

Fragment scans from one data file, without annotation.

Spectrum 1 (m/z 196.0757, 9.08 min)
big peaks (above 30% of base peak): 196.0758.
